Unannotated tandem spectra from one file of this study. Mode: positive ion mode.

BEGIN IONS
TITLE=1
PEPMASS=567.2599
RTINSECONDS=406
63.0293 5
508.2448 3
539.2652 6
567.2598 100
END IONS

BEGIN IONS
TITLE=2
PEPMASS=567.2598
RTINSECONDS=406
63.0292 5
407.2235 6
421.2390 10
435.2175 4
449.2323 8
451.2122 8
465.2286 7
479.2308 9
480.2523 11
493.2207 4
507.2388 4
508.2448 10
539.2649 9
567.2595 100
END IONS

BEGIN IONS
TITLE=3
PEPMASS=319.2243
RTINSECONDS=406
319.2246 100
END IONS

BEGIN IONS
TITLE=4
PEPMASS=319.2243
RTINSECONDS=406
319.2245 100
END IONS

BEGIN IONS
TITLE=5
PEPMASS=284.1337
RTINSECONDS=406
81.0447 4
171.1491 4
202.0777 100
203.0808 13
279.2318 32
280.2351 6
END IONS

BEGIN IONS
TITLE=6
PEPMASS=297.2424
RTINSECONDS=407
279.2289 100
END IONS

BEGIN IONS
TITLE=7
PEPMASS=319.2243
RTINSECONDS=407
319.2245 100
END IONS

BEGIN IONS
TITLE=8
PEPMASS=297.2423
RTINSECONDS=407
183.1380 100
END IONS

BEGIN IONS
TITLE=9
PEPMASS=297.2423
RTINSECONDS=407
279.2319 100
END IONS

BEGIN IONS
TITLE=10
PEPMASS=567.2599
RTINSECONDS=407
63.0292 5
407.2228 5
421.2393 9
435.2188 4
449.2321 7
451.2126 7
465.2287 6
479.2318 9
480.2523 11
493.2208 4
507.2379 4
508.2451 10
539.2651 9
567.2595 100
END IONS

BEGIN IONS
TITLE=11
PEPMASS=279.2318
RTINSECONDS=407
279.2318 100
END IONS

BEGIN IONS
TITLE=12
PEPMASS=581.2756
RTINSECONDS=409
420.2315 5
421.2387 7
449.2345 5
451.2128 5
463.2494 6
479.2438 19
480.2510 12
493.2220 7
522.2625 8
539.2650 15
581.2755 100
END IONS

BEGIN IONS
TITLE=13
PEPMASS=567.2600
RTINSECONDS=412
63.0292 5
539.2656 6
567.2598 100
END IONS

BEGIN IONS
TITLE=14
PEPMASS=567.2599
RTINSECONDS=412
421.2393 9
479.2344 9
480.2518 12
508.2449 11
567.2594 100
END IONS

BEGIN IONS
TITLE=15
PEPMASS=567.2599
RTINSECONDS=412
480.2523 12
567.2585 100
END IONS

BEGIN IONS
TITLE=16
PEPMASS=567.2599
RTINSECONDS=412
567.2589 100
END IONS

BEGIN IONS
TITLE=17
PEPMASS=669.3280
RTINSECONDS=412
521.2909 22
523.2701 47
565.2808 54
566.2835 5
583.2913 69
584.2933 5
625.3019 47
626.3049 4
669.3279 100
END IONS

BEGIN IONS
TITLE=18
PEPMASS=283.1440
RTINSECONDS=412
219.1386 40
232.1283 100
239.1362 46
END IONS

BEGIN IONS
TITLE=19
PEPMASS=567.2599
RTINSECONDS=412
567.2596 100
END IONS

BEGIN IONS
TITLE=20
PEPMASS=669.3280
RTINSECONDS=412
523.2704 17
565.2810 23
583.2914 50
625.3016 16
669.3278 100
END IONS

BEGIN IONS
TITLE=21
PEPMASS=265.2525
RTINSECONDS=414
265.2525 100
END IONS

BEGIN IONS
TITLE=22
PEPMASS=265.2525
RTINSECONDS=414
69.0699 95
265.2525 100
END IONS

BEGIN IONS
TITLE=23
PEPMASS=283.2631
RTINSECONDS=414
219.1389 45
232.1282 100
239.1362 61
253.1343 64
END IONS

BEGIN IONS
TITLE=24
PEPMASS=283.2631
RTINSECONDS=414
283.2253 100
END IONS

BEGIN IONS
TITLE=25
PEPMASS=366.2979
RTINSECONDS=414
366.2979 100
END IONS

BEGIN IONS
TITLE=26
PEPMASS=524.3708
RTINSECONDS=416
524.3712 100
END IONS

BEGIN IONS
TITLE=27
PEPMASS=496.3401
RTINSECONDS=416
58.0651 100
END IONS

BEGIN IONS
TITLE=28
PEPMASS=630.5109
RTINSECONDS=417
101.0405 100
385.2762 100
595.4745 57
END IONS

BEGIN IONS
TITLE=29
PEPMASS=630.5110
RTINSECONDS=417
385.2758 100
595.4742 93
END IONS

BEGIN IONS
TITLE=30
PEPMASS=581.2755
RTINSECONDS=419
421.2390 4
435.2551 7
463.2502 6
465.2287 10
479.2443 8
493.2409 7
494.2682 10
507.2372 4
522.2623 10
553.2808 9
581.2758 100
END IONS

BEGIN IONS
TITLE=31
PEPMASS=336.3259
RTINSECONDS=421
336.3264 100
END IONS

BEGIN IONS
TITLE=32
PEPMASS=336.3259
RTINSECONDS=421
336.3265 100
END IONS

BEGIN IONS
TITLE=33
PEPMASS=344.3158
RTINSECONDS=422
344.3158 100
END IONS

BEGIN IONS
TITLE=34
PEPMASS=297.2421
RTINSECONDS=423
297.2420 100
END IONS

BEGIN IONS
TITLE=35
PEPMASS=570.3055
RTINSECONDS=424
63.3677 5
511.2926 2
570.3055 100
END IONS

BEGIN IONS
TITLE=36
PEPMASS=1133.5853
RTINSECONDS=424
202.0777 94
203.0808 13
284.1519 91
285.1549 7
567.2962 100
568.2994 37
569.3024 8
1133.5853 5
END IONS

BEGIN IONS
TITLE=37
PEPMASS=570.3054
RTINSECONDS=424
423.2404 3
436.2549 3
437.2585 4
438.2631 4
450.2725 4
451.2752 4
452.2793 6
480.2466 4
481.2497 7
482.2530 15
495.2657 3
496.2689 8
509.2836 4
510.2872 6
511.2921 12
555.2829 3
570.3052 100
END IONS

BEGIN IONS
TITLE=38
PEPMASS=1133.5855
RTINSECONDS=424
420.2307 3
435.2539 7
449.2698 11
479.2440 21
493.2597 9
494.2665 3
507.2751 5
508.2832 21
552.2732 4
567.2968 100
568.2994 8
END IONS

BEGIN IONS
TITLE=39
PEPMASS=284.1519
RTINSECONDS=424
202.0777 81
203.0808 11
284.1519 100
END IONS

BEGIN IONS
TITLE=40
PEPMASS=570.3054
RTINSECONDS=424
63.3677 5
511.2929 2
570.3054 100
END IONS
